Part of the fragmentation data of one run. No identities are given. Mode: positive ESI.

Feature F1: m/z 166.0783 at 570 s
pk 81.021 8;
pk 98.049 8;
pk 103.046 19;
pk 104.044 5;
pk 108.040 10;
pk 108.071 8;
pk 120.072 100;
pk 121.073 7;
pk 124.081 20;
pk 149.050 7;
pk 166.080 53

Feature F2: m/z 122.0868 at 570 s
pk 79.042 7;
pk 105.035 3;
pk 105.060 100;
pk 106.062 14;
pk 122.086 11

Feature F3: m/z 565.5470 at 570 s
pk 281.285 34;
pk 282.268 89;
pk 283.271 19;
pk 284.274 2;
pk 299.294 54;
pk 300.298 10;
pk 309.314 30;
pk 310.299 94;
pk 311.301 19;
pk 312.301 2;
pk 327.325 54;
pk 328.328 11;
pk 547.538 4;
pk 565.546 100

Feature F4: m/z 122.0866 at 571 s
pk 79.044 3;
pk 93.056 3;
pk 105.060 100;
pk 122.085 16

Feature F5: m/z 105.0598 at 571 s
pk 79.045 18;
pk 103.044 16;
pk 105.059 100

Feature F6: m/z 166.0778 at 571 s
pk 80.938 8;
pk 93.062 9;
pk 103.045 18;
pk 120.033 6;
pk 120.071 100;
pk 124.078 22;
pk 131.039 8;
pk 138.098 8;
pk 148.063 10

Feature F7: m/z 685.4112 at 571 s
pk 134.010 1;
pk 184.884 1;
pk 188.898 1;
pk 197.119 1;
pk 234.122 1;
pk 255.145 1;
pk 257.984 1;
pk 271.068 1;
pk 282.268 2;
pk 289.167 1;
pk 310.321 1;
pk 327.066 1;
pk 328.050 1;
pk 350.107 1;
pk 386.168 1;
pk 455.268 1;
pk 496.264 1;
pk 539.178 1;
pk 543.289 1;
pk 551.319 1;
pk 556.195 1;
pk 564.145 1;
pk 565.558 2;
pk 567.546 1;
pk 581.183 1;
pk 608.377 1;
pk 609.367 1;
pk 627.515 1;
pk 629.029 1;
pk 664.428 1;
pk 665.463 1;
pk 681.471 1;
pk 682.549 1;
pk 683.393 1;
pk 685.411 100

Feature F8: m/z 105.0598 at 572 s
pk 77.027 16;
pk 79.038 5;
pk 95.034 5;
pk 103.040 10;
pk 105.061 100

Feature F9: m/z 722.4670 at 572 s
pk 147.108 4;
pk 251.037 14;
pk 252.040 2;
pk 327.065 33;
pk 328.071 7;
pk 383.126 17;
pk 439.190 36;
pk 440.190 11;
pk 495.248 58;
pk 496.252 29;
pk 496.296 3;
pk 497.259 2;
pk 551.312 12;
pk 552.314 3;
pk 607.371 15;
pk 608.370 9;
pk 663.431 70;
pk 664.438 27;
pk 665.442 5;
pk 666.444 2;
pk 685.414 100;
pk 685.863 2;
pk 686.417 26

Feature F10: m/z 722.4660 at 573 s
pk 251.037 6;
pk 307.100 3;
pk 327.065 14;
pk 328.073 2;
pk 363.162 3;
pk 383.128 11;
pk 384.129 3;
pk 439.189 21;
pk 440.193 9;
pk 495.251 37;
pk 496.255 13;
pk 551.313 10;
pk 552.314 2;
pk 607.371 17;
pk 608.372 6;
pk 663.431 61;
pk 664.436 23;
pk 665.437 6;
pk 666.441 2;
pk 685.413 100;
pk 686.417 22

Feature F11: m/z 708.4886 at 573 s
pk 132.085 4;
pk 147.107 7;
pk 152.048 3;
pk 153.061 4;
pk 162.991 3;
pk 251.035 14;
pk 252.041 6;
pk 326.884 3;
pk 327.065 18;
pk 330.007 4;
pk 383.071 3;
pk 383.119 14;
pk 384.129 8;
pk 385.130 3;
pk 431.260 3;
pk 439.192 45;
pk 440.196 6;
pk 471.971 3;
pk 495.252 95;
pk 496.252 16;
pk 551.308 23;
pk 552.309 7;
pk 570.092 3;
pk 588.092 3;
pk 607.374 29;
pk 608.187 3;
pk 608.374 13;
pk 663.338 4;
pk 663.431 100;
pk 664.116 3;
pk 664.437 55;
pk 664.540 3;
pk 665.431 6;
pk 687.460 3;
pk 705.447 3;
pk 708.489 10

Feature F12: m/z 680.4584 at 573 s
pk 101.061 6;
pk 148.111 4;
pk 162.960 5;
pk 169.051 5;
pk 231.190 4;
pk 246.980 4;
pk 251.040 20;
pk 252.037 6;
pk 257.123 6;
pk 286.133 6;
pk 307.097 14;
pk 311.070 4;
pk 327.065 37;
pk 328.067 10;
pk 332.124 4;
pk 364.162 5;
pk 383.135 16;
pk 384.142 8;
pk 411.080 7;
pk 439.188 51;
pk 440.193 24;
pk 495.253 82;
pk 496.249 34;
pk 497.264 11;
pk 551.308 23;
pk 552.323 9;
pk 565.542 4;
pk 592.795 5;
pk 607.373 65;
pk 608.378 18;
pk 660.432 4;
pk 663.432 100;
pk 664.150 4;
pk 664.362 5;
pk 664.430 63;
pk 665.432 24

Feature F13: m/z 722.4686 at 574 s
pk 148.111 3;
pk 251.035 12;
pk 327.067 31;
pk 363.160 3;
pk 383.126 18;
pk 384.129 4;
pk 439.186 36;
pk 440.195 11;
pk 495.249 60;
pk 496.249 11;
pk 551.308 9;
pk 552.334 2;
pk 553.317 2;
pk 607.373 14;
pk 608.368 5;
pk 663.433 78;
pk 664.443 21;
pk 664.541 2;
pk 665.438 5;
pk 685.414 100;
pk 685.526 2;
pk 686.416 27

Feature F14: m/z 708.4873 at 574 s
pk 147.096 10;
pk 188.098 6;
pk 200.128 10;
pk 251.032 11;
pk 298.232 7;
pk 327.070 29;
pk 327.097 14;
pk 328.070 11;
pk 351.166 10;
pk 361.040 7;
pk 383.127 20;
pk 417.203 7;
pk 431.300 6;
pk 439.115 6;
pk 439.194 22;
pk 439.233 8;
pk 439.313 8;
pk 440.188 22;
pk 440.222 8;
pk 446.358 6;
pk 494.996 7;
pk 495.249 86;
pk 496.274 14;
pk 528.114 7;
pk 551.312 15;
pk 552.305 8;
pk 607.375 33;
pk 648.763 11;
pk 663.435 100;
pk 663.514 7;
pk 664.443 44;
pk 665.435 8;
pk 665.861 7;
pk 670.963 7;
pk 704.956 10;
pk 705.453 17

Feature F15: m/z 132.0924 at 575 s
pk 86.088 100;
pk 87.084 8;
pk 109.005 4;
pk 110.004 7;
pk 132.094 44

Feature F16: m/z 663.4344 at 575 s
pk 80.937 13;
pk 152.049 13;
pk 155.059 8;
pk 177.106 9;
pk 178.895 11;
pk 251.035 17;
pk 282.253 7;
pk 307.090 16;
pk 308.108 8;
pk 327.056 36;
pk 328.060 9;
pk 329.019 8;
pk 382.999 8;
pk 383.126 50;
pk 437.254 6;
pk 439.192 74;
pk 443.201 6;
pk 495.211 7;
pk 495.252 100;
pk 496.248 10;
pk 496.383 15;
pk 499.188 8;
pk 518.154 6;
pk 551.258 16;
pk 551.316 23;
pk 607.370 88;
pk 608.374 51;
pk 609.329 8;
pk 609.392 7;
pk 626.469 10;
pk 635.364 8;
pk 659.885 14;
pk 660.487 6;
pk 661.238 6;
pk 661.419 19;
pk 663.435 77

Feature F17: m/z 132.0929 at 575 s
pk 85.020 6;
pk 86.061 5;
pk 86.086 100;
pk 87.088 6;
pk 107.005 9;
pk 111.011 5;
pk 116.961 6;
pk 121.953 13;
pk 132.093 27

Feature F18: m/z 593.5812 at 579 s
pk 95.065 3;
pk 157.052 2;
pk 184.879 3;
pk 282.266 3;
pk 309.319 24;
pk 310.302 100;
pk 311.302 20;
pk 327.284 3;
pk 327.327 43;
pk 328.331 8;
pk 338.337 4;
pk 339.344 3;
pk 590.382 3;
pk 591.573 2;
pk 593.582 33

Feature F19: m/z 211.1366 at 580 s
pk 80.932 11;
pk 111.025 7;
pk 126.117 10;
pk 138.119 5;
pk 151.051 8;
pk 151.153 11;
pk 153.159 17;
pk 183.143 16;
pk 193.093 9;
pk 195.124 10;
pk 211.136 100

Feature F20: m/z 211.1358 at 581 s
pk 86.089 9;
pk 98.049 7;
pk 99.054 7;
pk 135.107 8;
pk 156.065 7;
pk 169.090 9;
pk 171.087 8;
pk 186.102 13;
pk 186.988 9;
pk 207.003 5;
pk 211.136 100

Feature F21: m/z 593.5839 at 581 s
pk 102.043 3;
pk 216.133 2;
pk 234.148 3;
pk 253.148 3;
pk 282.261 3;
pk 309.320 25;
pk 310.302 100;
pk 311.309 18;
pk 327.327 33;
pk 328.327 8;
pk 590.386 2;
pk 593.582 34

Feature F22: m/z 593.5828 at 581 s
pk 176.062 3;
pk 190.900 2;
pk 208.906 2;
pk 231.058 2;
pk 257.096 2;
pk 282.298 3;
pk 288.186 2;
pk 309.321 38;
pk 310.303 100;
pk 310.354 2;
pk 311.304 21;
pk 327.328 52;
pk 328.287 3;
pk 328.335 5;
pk 372.989 2;
pk 577.417 3;
pk 591.556 2;
pk 593.584 66

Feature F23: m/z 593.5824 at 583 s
pk 91.050 3;
pk 110.058 3;
pk 137.123 2;
pk 181.161 2;
pk 255.050 2;
pk 309.321 23;
pk 310.303 100;
pk 311.307 19;
pk 312.310 4;
pk 327.331 35;
pk 328.326 5;
pk 337.348 2;
pk 338.333 3;
pk 382.230 2;
pk 421.304 2;
pk 524.021 3;
pk 590.531 2;
pk 593.586 50

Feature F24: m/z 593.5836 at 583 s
pk 108.971 2;
pk 259.097 2;
pk 278.202 3;
pk 281.294 3;
pk 299.295 2;
pk 299.326 3;
pk 309.318 36;
pk 310.232 2;
pk 310.302 100;
pk 310.354 3;
pk 311.128 4;
pk 311.307 19;
pk 327.330 26;
pk 328.329 4;
pk 337.347 2;
pk 355.352 2;
pk 419.214 2;
pk 475.990 3;
pk 576.562 3;
pk 590.227 2;
pk 590.387 4;
pk 593.582 35

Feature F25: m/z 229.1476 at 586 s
pk 90.973 5;
pk 135.966 6;
pk 137.959 4;
pk 148.081 4;
pk 156.073 4;
pk 162.991 3;
pk 163.957 4;
pk 169.051 4;
pk 171.105 4;
pk 183.137 13;
pk 184.878 2;
pk 186.973 3;
pk 188.899 4;
pk 193.153 5;
pk 204.993 4;
pk 210.151 6;
pk 211.116 5;
pk 212.232 4;
pk 229.148 100

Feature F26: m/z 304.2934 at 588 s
pk 80.937 9;
pk 91.046 8;
pk 129.105 9;
pk 166.058 9;
pk 167.115 7;
pk 177.059 6;
pk 191.988 6;
pk 209.867 9;
pk 213.240 6;
pk 234.966 8;
pk 235.100 6;
pk 284.996 8;
pk 302.272 6;
pk 302.300 14;
pk 304.294 100

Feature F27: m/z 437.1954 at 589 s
pk 91.046 4;
pk 123.034 5;
pk 125.015 3;
pk 128.104 3;
pk 136.067 25;
pk 158.975 3;
pk 167.014 3;
pk 203.097 100;
pk 204.099 13;
pk 207.101 19;
pk 208.123 3;
pk 210.043 2;
pk 213.156 3;
pk 216.913 3;
pk 235.102 9;
pk 236.105 4;
pk 244.079 5;
pk 246.069 3;
pk 263.133 2;
pk 267.067 7;
pk 267.106 3;
pk 268.991 3;
pk 271.106 3;
pk 283.044 2;
pk 354.948 2;
pk 366.169 3;
pk 367.213 3;
pk 377.114 6;
pk 405.154 3;
pk 409.273 3;
pk 419.183 3;
pk 433.018 4;
pk 437.198 9

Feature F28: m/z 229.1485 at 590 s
pk 90.962 3;
pk 91.972 4;
pk 123.073 5;
pk 132.093 3;
pk 133.093 3;
pk 155.110 3;
pk 161.073 4;
pk 162.991 4;
pk 175.136 3;
pk 181.980 5;
pk 183.143 4;
pk 184.883 7;
pk 190.894 6;
pk 211.117 5;
pk 212.158 6;
pk 229.148 100

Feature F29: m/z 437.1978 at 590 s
pk 80.939 8;
pk 105.060 11;
pk 107.956 7;
pk 119.036 6;
pk 127.040 11;
pk 132.977 8;
pk 135.852 12;
pk 136.071 56;
pk 184.879 13;
pk 193.193 6;
pk 203.073 16;
pk 203.098 100;
pk 204.096 9;
pk 207.112 14;
pk 208.112 13;
pk 251.142 6;
pk 269.107 7;
pk 323.139 6;
pk 367.188 6

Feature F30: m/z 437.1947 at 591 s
pk 105.060 6;
pk 118.069 3;
pk 119.041 5;
pk 134.990 3;
pk 136.049 4;
pk 136.068 29;
pk 138.057 4;
pk 203.097 100;
pk 204.101 4;
pk 205.808 3;
pk 207.102 10;
pk 207.227 4;
pk 209.115 4;
pk 210.053 5;
pk 231.197 4;
pk 235.094 3;
pk 241.064 6;
pk 241.999 3;
pk 267.047 3;
pk 267.078 3;
pk 267.100 7;
pk 300.775 2;
pk 337.131 4;
pk 392.959 4;
pk 434.279 5;
pk 435.357 3;
pk 435.418 2

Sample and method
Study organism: Homo sapiens
Mass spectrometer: maXis
Method: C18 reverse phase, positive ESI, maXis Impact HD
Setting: aerobic
Extract: SPE, 100% methanol elution
Material: culture supernatant
Strain: Staphylococcus epidermidis NIHLM001
Medium: tryptic soy broth
Study: HMP cultures full set
Keywords: bacteria, cultures, gut
Accession: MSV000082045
